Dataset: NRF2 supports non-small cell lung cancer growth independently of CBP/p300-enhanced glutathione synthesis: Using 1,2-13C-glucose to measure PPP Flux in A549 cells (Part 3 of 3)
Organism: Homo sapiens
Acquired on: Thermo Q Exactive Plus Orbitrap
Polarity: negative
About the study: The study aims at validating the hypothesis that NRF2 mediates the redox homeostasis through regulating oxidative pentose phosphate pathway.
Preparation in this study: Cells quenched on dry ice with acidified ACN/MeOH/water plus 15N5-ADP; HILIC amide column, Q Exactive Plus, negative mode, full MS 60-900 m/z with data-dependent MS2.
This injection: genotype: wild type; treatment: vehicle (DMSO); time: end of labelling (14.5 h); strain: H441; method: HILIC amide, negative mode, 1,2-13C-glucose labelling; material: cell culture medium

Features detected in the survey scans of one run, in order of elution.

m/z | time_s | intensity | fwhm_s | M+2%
319.231 | 52 | 1.5e5 | 4 | -
96.959 | 52 | 1.2e5 | 6 | -
188.985 | 52 | 9.9e4 | 3 | -
313.174 | 52 | 8.8e4 | 4 | -
273.017 | 53 | 1.1e5 | 4 | -
116.887 | 53 | 9.0e4 | 6 | -
100.932 | 53 | 6.5e5 | 5 | -
158.974 | 53 | 5.3e5 | 2 | -
601.533 | 53 | 2.3e5 | 5 | -
305.215 | 53 | 1.9e5 | 3 | -
281.143 | 53 | 1.3e5 | 3 | -
248.948 | 53 | 8.9e4 | 5 | -
142.040 | 53 | 8.5e4 | 7 | -
91.021 | 53 | 6.0e5 | 1 | -
321.174 | 53 | 2.9e5 | 3 | -
253.092 | 53 | 1.6e5 | 3 | -
291.200 | 53 | 1.1e5 | 3 | -
305.023 | 53 | 9.3e4 | 6 | -
248.846 | 54 | 5.4e5 | 4 | -
471.943 | 54 | 2.6e5 | 5 | -
241.010 | 54 | 8.8e4 | 4 | -
101.932 | 54 | 8.6e4 | 3 | -
564.344 | 54 | 8.9e5 | 3 | 9
250.144 | 54 | 3.1e5 | 3 | -
698.286 | 54 | 2.8e5 | 3 | -
144.922 | 54 | 1.2e5 | 3 | -
127.050 | 54 | 1.2e5 | 10 | -
346.260 | 54 | 9.5e4 | 4 | -
144.044 | 54 | 8.1e4 | 3 | -
606.483 | 54 | 7.9e4 | 2 | -
146.907 | 54 | 3.0e5 | 4 | -
123.055 | 54 | 2.9e5 | 57 | -
519.405 | 54 | 2.7e5 | 3 | -
377.282 | 54 | 1.3e5 | 3 | -
77.258 | 54 | 1.1e5 | 2 | -
199.849 | 54 | 9.1e4 | 2 | -
213.015 | 54 | 7.8e4 | 2 | -
545.458 | 54 | 7.8e4 | 2 | -
529.462 | 55 | 8.1e5 | 3 | 10
681.296 | 55 | 4.3e5 | 3 | -
257.939 | 55 | 3.2e5 | 4 | -
678.296 | 55 | 2.0e5 | 3 | -
148.905 | 55 | 1.6e5 | 3 | -
533.421 | 55 | 1.6e5 | 3 | -
431.139 | 55 | 1.5e5 | 3 | -
346.177 | 55 | 1.4e5 | 3 | -
128.009 | 55 | 1.2e5 | 4 | -
516.406 | 55 | 1.1e5 | 2 | -
209.004 | 55 | 9.4e4 | 4 | -
595.102 | 55 | 9.0e4 | 2 | -
580.339 | 55 | 8.7e4 | 2 | -
190.883 | 55 | 3.9e5 | 4 | -
252.099 | 55 | 3.5e5 | 3 | -
192.883 | 55 | 3.2e5 | 4 | -
349.251 | 55 | 2.6e5 | 3 | -
213.963 | 55 | 2.6e5 | 4 | -
489.395 | 55 | 2.3e5 | 3 | -
479.374 | 55 | 2.2e5 | 3 | -
200.998 | 55 | 1.8e5 | 7 | -
280.945 | 55 | 1.7e5 | 3 | -
699.290 | 55 | 1.4e5 | 2 | -
447.134 | 55 | 1.3e5 | 3 | -
415.853 | 55 | 9.8e4 | 3 | -
155.873 | 55 | 9.0e4 | 4 | -
253.075 | 55 | 1.9e5 | 8 | -
605.479 | 55 | 1.5e5 | 3 | -
144.991 | 55 | 1.2e5 | 3 | -
655.422 | 55 | 1.2e5 | 3 | -
423.312 | 55 | 1.2e5 | 3 | -
176.997 | 55 | 1.1e5 | 4 | -
341.270 | 55 | 1.1e5 | 3 | -
259.936 | 55 | 1.1e5 | 4 | -
671.268 | 55 | 8.4e4 | 4 | -
395.389 | 55 | 7.8e4 | 2 | -
183.102 | 55 | 7.7e4 | 6 | -
359.296 | 55 | 5.5e5 | 2 | -
595.542 | 55 | 3.4e5 | 2 | -
376.286 | 55 | 3.0e5 | 3 | -
511.277 | 55 | 1.7e5 | 3 | -
225.080 | 55 | 1.7e5 | 6 | -
381.374 | 55 | 1.2e5 | 2 | -
445.085 | 55 | 1.1e5 | 3 | -
169.873 | 55 | 1.1e5 | 2 | -
413.853 | 55 | 9.0e4 | 3 | -
508.281 | 55 | 8.5e4 | 3 | -
62.003 | 55 | 8.3e4 | 4 | -
225.061 | 56 | 9.6e5 | 4 | -
166.039 | 56 | 7.3e5 | 3 | -
249.099 | 56 | 5.2e5 | 7 | -
149.008 | 56 | 4.9e5 | 4 | -
367.358 | 56 | 2.4e5 | 2 | -
521.082 | 56 | 1.9e5 | 5 | -
353.342 | 56 | 1.6e5 | 3 | -
321.220 | 56 | 1.2e5 | 3 | -
360.193 | 56 | 1.1e5 | 2 | -
266.078 | 56 | 8.9e4 | 9 | -
131.070 | 56 | 8.1e4 | 7 | -
339.327 | 56 | 7.4e5 | 3 | -
527.235 | 56 | 4.3e5 | 2 | -
388.816 | 56 | 2.2e5 | 2 | -
325.311 | 56 | 1.9e5 | 3 | -
513.219 | 56 | 1.8e5 | 2 | -
623.573 | 56 | 1.8e5 | 2 | -
467.214 | 56 | 1.2e5 | 2 | -
92.994 | 56 | 1.2e5 | 3 | -
425.306 | 56 | 1.1e5 | 3 | -
286.951 | 56 | 1.1e5 | 2 | -
270.207 | 56 | 9.9e4 | 2 | -
562.874 | 56 | 8.4e4 | 2 | -
311.295 | 56 | 1.1e6 | 3 | -
388.155 | 56 | 9.6e5 | 3 | -
351.185 | 56 | 4.6e5 | 2 | -
235.064 | 56 | 2.8e5 | 4 | -
169.876 | 56 | 2.5e5 | 8 | -
352.858 | 56 | 2.4e5 | 2 | -
354.855 | 56 | 1.8e5 | 2 | -
147.011 | 56 | 1.7e5 | 7 | -
197.154 | 56 | 1.4e5 | 4 | -
381.029 | 56 | 1.1e5 | 2 | -
211.097 | 56 | 1.0e5 | 6 | -
343.170 | 56 | 4.6e5 | 2 | -
173.117 | 56 | 1.6e5 | 6 | -
92.020 | 56 | 1.5e5 | 3 | -
390.813 | 56 | 1.2e5 | 2 | -
356.852 | 56 | 1.0e5 | 2 | -
387.097 | 56 | 9.4e4 | 3 | -
111.019 | 56 | 8.9e4 | 3 | -
93.000 | 57 | 3.0e5 | 3 | -
337.187 | 57 | 2.1e5 | 2 | -
386.819 | 57 | 2.0e5 | 3 | -
275.165 | 57 | 1.7e5 | 2 | -
183.138 | 57 | 1.7e5 | 8 | -
264.160 | 57 | 1.6e5 | 3 | -
195.138 | 57 | 1.5e5 | 4 | -
309.280 | 57 | 1.4e5 | 5 | -
473.384 | 57 | 1.1e5 | 2 | -
233.154 | 57 | 8.2e5 | 3 | -
68.994 | 57 | 6.1e5 | 3 | -
369.301 | 57 | 3.2e5 | 3 | -
448.064 | 57 | 2.8e5 | 4 | -
390.240 | 57 | 2.3e5 | 3 | -
421.299 | 57 | 2.2e5 | 4 | -
132.867 | 57 | 2.0e5 | 7 | -
363.184 | 57 | 2.0e5 | 3 | -
399.323 | 57 | 1.9e5 | 3 | -
301.023 | 57 | 1.8e5 | 4 | -
167.019 | 57 | 1.8e5 | 3 | -
433.066 | 57 | 1.6e5 | 4 | -
295.264 | 57 | 1.5e5 | 5 | -
214.144 | 57 | 1.4e5 | 2 | -
419.051 | 57 | 1.3e5 | 2 | -
221.154 | 57 | 1.3e5 | 5 | -
441.252 | 57 | 1.2e5 | 2 | -
297.280 | 57 | 4.3e5 | 4 | -
277.166 | 57 | 3.4e5 | 2 | -
206.162 | 57 | 3.1e5 | 3 | -
70.816 | 57 | 2.7e5 | 3 | -
381.195 | 57 | 2.7e5 | 2 | -
357.014 | 57 | 2.4e5 | 4 | -
431.032 | 57 | 1.7e5 | 4 | -
74.989 | 57 | 1.5e5 | 4 | -
229.050 | 57 | 1.3e5 | 3 | -
93.018 | 57 | 1.2e5 | 4 | -
428.874 | 57 | 1.1e5 | 2 | -
159.065 | 57 | 1.0e5 | 3 | -
208.072 | 57 | 8.5e4 | 6 | -
126.904 | 57 | 1.2e6 | 3 | -
299.026 | 57 | 1.1e6 | 4 | -
365.267 | 57 | 6.7e5 | 3 | -
658.517 | 57 | 6.6e5 | 2 | -
329.269 | 57 | 5.2e5 | 3 | -
225.007 | 57 | 3.9e5 | 4 | -
113.988 | 57 | 3.6e5 | 3 | -
389.076 | 57 | 3.6e5 | 2 | -
359.048 | 57 | 3.4e5 | 2 | -
393.268 | 57 | 2.8e5 | 3 | -
300.026 | 57 | 2.5e5 | 4 | -
171.065 | 57 | 2.4e5 | 16 | -
567.536 | 57 | 2.2e5 | 2 | -
439.265 | 57 | 2.0e5 | 3 | -
343.285 | 57 | 2.0e5 | 3 | -
403.288 | 57 | 2.0e5 | 3 | -
413.222 | 57 | 1.8e5 | 3 | -
482.783 | 57 | 1.7e5 | 3 | -
286.990 | 57 | 1.6e5 | 3 | -
142.974 | 57 | 1.6e5 | 16 | -
270.995 | 57 | 1.4e5 | 3 | -
358.993 | 57 | 1.4e5 | 3 | -
398.124 | 57 | 1.3e5 | 2 | -
120.015 | 57 | 1.2e5 | 5 | -
201.112 | 57 | 9.8e4 | 3 | -
360.972 | 57 | 9.6e4 | 1 | -
488.238 | 58 | 1.0e6 | 2 | -
447.064 | 58 | 7.6e5 | 4 | -
186.113 | 58 | 5.2e5 | 3 | -
248.846 | 58 | 5.2e5 | 7 | -
417.322 | 58 | 4.1e5 | 3 | -
417.251 | 58 | 4.0e5 | 3 | -
539.504 | 58 | 3.2e5 | 2 | -
326.270 | 58 | 2.8e5 | 3 | -
261.813 | 58 | 2.7e5 | 3 | -
389.291 | 58 | 2.6e5 | 2 | -
285.011 | 58 | 2.0e5 | 2 | -
484.782 | 58 | 1.9e5 | 3 | -
127.075 | 58 | 1.7e5 | 7 | -
279.160 | 58 | 1.5e5 | 5 | -
323.171 | 58 | 1.4e5 | 2 | -
95.980 | 58 | 1.3e5 | 5 | -
405.207 | 58 | 1.2e5 | 2 | -
385.307 | 58 | 1.0e5 | 2 | -
410.221 | 58 | 5.6e5 | 3 | -
301.238 | 58 | 4.7e5 | 3 | -
117.018 | 58 | 4.4e5 | 7 | -
259.813 | 58 | 3.2e5 | 3 | -
323.220 | 58 | 2.8e5 | 2 | -
285.065 | 58 | 2.7e5 | 2 | -
345.032 | 58 | 2.2e5 | 2 | -
449.061 | 58 | 2.1e5 | 2 | -
411.235 | 58 | 2.0e5 | 3 | -
279.233 | 58 | 2.0e5 | 2 | -
194.996 | 58 | 2.0e5 | 2 | -
383.190 | 58 | 2.0e5 | 3 | -
211.133 | 58 | 1.8e5 | 5 | -
495.300 | 58 | 1.5e5 | 3 | -
169.122 | 58 | 1.3e5 | 5 | -
346.872 | 58 | 1.2e5 | 4 | -
449.043 | 58 | 1.2e5 | 2 | -
117.054 | 58 | 1.1e5 | 2 | -
212.129 | 58 | 1.1e5 | 2 | -
178.842 | 58 | 1.1e5 | 18 | -
561.486 | 58 | 9.4e4 | 1 | -
165.066 | 58 | 8.4e4 | 2 | -
630.485 | 58 | 8.5e5 | 2 | 15
248.984 | 58 | 6.7e5 | 63 | -
253.217 | 58 | 4.6e5 | 3 | -
380.255 | 58 | 4.4e5 | 3 | -
492.180 | 58 | 4.4e5 | 3 | -
63.808 | 58 | 3.1e5 | 3 | -
95.980 | 58 | 2.6e5 | 2 | -
225.149 | 58 | 2.4e5 | 2 | -
355.158 | 58 | 2.0e5 | 3 | -
353.210 | 58 | 1.9e5 | 2 | -
298.239 | 58 | 1.9e5 | 3 | -
243.053 | 58 | 1.6e5 | 3 | -
295.155 | 58 | 1.4e5 | 3 | -
210.991 | 58 | 1.2e5 | 3 | -
191.107 | 58 | 1.2e5 | 3 | -
217.017 | 58 | 1.1e5 | 2 | -
457.229 | 58 | 8.4e4 | 2 | -
126.055 | 58 | 8.1e4 | 2 | -
337.236 | 59 | 8.4e5 | 3 | -
237.149 | 59 | 7.0e5 | 3 | -
375.024 | 59 | 3.4e5 | 3 | -
511.473 | 59 | 2.1e5 | 2 | -
507.030 | 59 | 1.8e5 | 4 | -
116.024 | 59 | 1.7e5 | 5 | -
294.982 | 59 | 1.4e5 | 3 | -
295.085 | 59 | 9.5e4 | 5 | -
253.039 | 59 | 8.2e4 | 3 | -
418.254 | 59 | 8.2e4 | 2 | -
299.044 | 59 | 1.1e6 | 3 | -
315.058 | 59 | 9.3e5 | 3 | -
171.102 | 59 | 5.7e5 | 4 | -
193.090 | 59 | 3.3e5 | 3 | -
267.233 | 59 | 2.6e5 | 2 | -
316.057 | 59 | 2.4e5 | 2 | -
412.219 | 59 | 1.8e5 | 3 | -
88.969 | 59 | 1.8e5 | 2 | -
375.258 | 59 | 1.7e5 | 3 | -
433.012 | 59 | 1.5e5 | 4 | -
203.110 | 59 | 1.5e5 | 3 | -
394.844 | 59 | 8.9e4 | 6 | -
277.144 | 59 | 5.5e5 | 3 | -
317.212 | 59 | 2.8e5 | 4 | -
315.254 | 59 | 2.6e5 | 3 | -
187.097 | 59 | 1.8e5 | 3 | -
235.134 | 59 | 1.8e5 | 2 | -
209.118 | 59 | 1.6e5 | 4 | -
207.138 | 59 | 1.5e5 | 3 | -
166.050 | 59 | 1.3e5 | 2 | -
166.014 | 59 | 1.2e5 | 9 | -
116.968 | 59 | 9.7e4 | 14 | -
145.086 | 59 | 8.0e4 | 4 | -
207.011 | 59 | 1.1e6 | 3 | -
338.239 | 59 | 2.1e5 | 3 | -
337.025 | 59 | 1.3e5 | 3 | -
387.229 | 59 | 1.3e5 | 3 | -
505.050 | 59 | 1.2e5 | 3 | -
177.091 | 59 | 1.1e5 | 3 | -
209.934 | 59 | 8.4e4 | 6 | -
101.023 | 60 | 1.2e6 | 4 | -
303.013 | 60 | 2.0e5 | 10 | -
390.203 | 60 | 2.0e5 | 2 | -
301.006 | 60 | 1.4e5 | 6 | -
153.029 | 60 | 1.3e5 | 8 | -
185.027 | 60 | 8.9e4 | 3 | -
158.060 | 60 | 4.5e5 | 3 | -
454.051 | 60 | 3.3e5 | 3 | -
392.846 | 60 | 2.9e5 | 15 | -
213.185 | 60 | 2.8e5 | 6 | -
165.022 | 60 | 2.3e5 | 3 | -
213.982 | 60 | 2.1e5 | 28 | -
305.082 | 60 | 1.9e5 | 3 | -
248.994 | 60 | 1.8e5 | 59 | -
323.189 | 60 | 1.6e5 | 3 | -
145.049 | 60 | 1.5e5 | 6 | -
239.201 | 60 | 1.3e5 | 8 | -
137.985 | 60 | 1.2e5 | 6 | -
433.317 | 60 | 1.1e5 | 3 | -
116.886 | 60 | 1.1e5 | 6 | -
427.032 | 60 | 8.8e4 | 1 | -
231.123 | 60 | 8.5e4 | 3 | -
593.130 | 60 | 1.3e5 | 3 | -
152.034 | 60 | 1.2e5 | 2 | -
175.000 | 60 | 7.7e4 | 2 | -
277.181 | 60 | 5.5e5 | 3 | -
333.220 | 60 | 2.9e5 | 3 | 31
448.174 | 60 | 1.4e5 | 3 | -
445.200 | 60 | 1.3e5 | 3 | -
280.115 | 60 | 1.1e5 | 2 | -
118.029 | 61 | 1.8e5 | 9 | -
128.996 | 61 | 1.7e5 | 3 | -
421.281 | 61 | 1.1e5 | 2 | -
304.079 | 61 | 1.0e5 | 3 | -
295.228 | 61 | 1.0e5 | 6 | -
326.139 | 61 | 9.9e4 | 3 | -
173.957 | 61 | 9.1e4 | 7 | -
449.312 | 61 | 8.1e4 | 3 | -
138.018 | 61 | 7.5e5 | 3 | -
199.006 | 61 | 4.4e5 | 3 | -
162.055 | 61 | 1.9e5 | 4 | -
505.135 | 61 | 1.1e5 | 2 | -
249.149 | 61 | 1.1e5 | 4 | -
439.999 | 61 | 8.9e4 | 3 | -
126.952 | 61 | 8.6e4 | 2 | -
199.170 | 61 | 8.6e5 | 4 | -
149.008 | 61 | 8.5e5 | 3 | -
211.046 | 61 | 6.7e5 | 3 | -
155.070 | 61 | 2.5e5 | 9 | -
208.046 | 61 | 1.9e5 | 3 | -
316.188 | 61 | 1.5e5 | 3 | -
173.003 | 61 | 1.4e5 | 8 | -
151.024 | 61 | 9.6e4 | 2 | -
305.010 | 61 | 9.0e4 | 5 | -
292.946 | 61 | 8.3e4 | 7 | -
269.212 | 62 | 8.9e5 | 4 | -
226.060 | 62 | 6.9e5 | 3 | -
242.037 | 62 | 3.0e5 | 3 | -
287.044 | 62 | 1.7e5 | 2 | -
239.092 | 62 | 1.5e5 | 3 | -
130.956 | 62 | 9.8e4 | 7 | -
150.008 | 62 | 7.9e4 | 3 | -
248.962 | 62 | 8.6e5 | 142 | -
135.044 | 62 | 3.2e5 | 1 | -
137.023 | 62 | 2.2e5 | 3 | -
405.249 | 62 | 1.8e5 | 3 | -
301.060 | 62 | 1.6e5 | 3 | -
277.015 | 62 | 1.5e5 | 2 | -
121.028 | 62 | 1.1e6 | 2 | -
263.165 | 62 | 5.6e5 | 3 | -
248.080 | 62 | 1.8e5 | 2 | -
355.011 | 62 | 1.4e5 | 3 | -
171.011 | 62 | 1.0e5 | 3 | -
341.160 | 62 | 1.0e5 | 5 | -
327.181 | 62 | 8.5e4 | 2 | -
408.224 | 62 | 8.0e4 | 2 | -
299.026 | 62 | 9.4e5 | 3 | -
447.134 | 62 | 7.5e5 | 3 | -
195.905 | 62 | 3.8e5 | 9 | -
243.036 | 62 | 2.6e5 | 3 | -
253.123 | 62 | 1.5e5 | 3 | -
119.975 | 62 | 1.5e5 | 9 | -
141.091 | 62 | 1.2e5 | 21 | -
266.078 | 62 | 9.6e4 | 4 | -
304.035 | 62 | 9.3e4 | 3 | -
248.986 | 63 | 8.3e5 | 149 | -
380.033 | 63 | 7.6e5 | 3 | -
249.100 | 63 | 5.7e5 | 4 | -
159.065 | 63 | 5.2e5 | 4 | -
315.229 | 63 | 3.2e5 | 3 | -
209.968 | 63 | 2.7e5 | 3 | -
144.044 | 63 | 2.7e5 | 3 | -
84.950 | 63 | 2.3e5 | 3 | -
154.946 | 63 | 2.0e5 | 12 | -
270.215 | 63 | 1.8e5 | 3 | -
213.055 | 63 | 1.8e5 | 2 | -
150.001 | 63 | 1.4e5 | 3 | -
255.196 | 63 | 1.3e5 | 5 | -
255.087 | 63 | 1.1e5 | 2 | -
116.969 | 63 | 9.4e4 | 7 | -
96.959 | 63 | 1.2e6 | 3 | -
151.039 | 63 | 9.5e5 | 3 | -
135.044 | 63 | 3.9e5 | 2 | -
169.876 | 63 | 2.9e5 | 3 | -
353.014 | 63 | 2.2e5 | 3 | -
311.223 | 63 | 1.9e5 | 4 | -
309.171 | 63 | 1.7e5 | 7 | -
249.022 | 63 | 1.6e5 | 3 | -
301.213 | 63 | 1.4e5 | 3 | -
167.931 | 63 | 1.4e5 | 2 | -
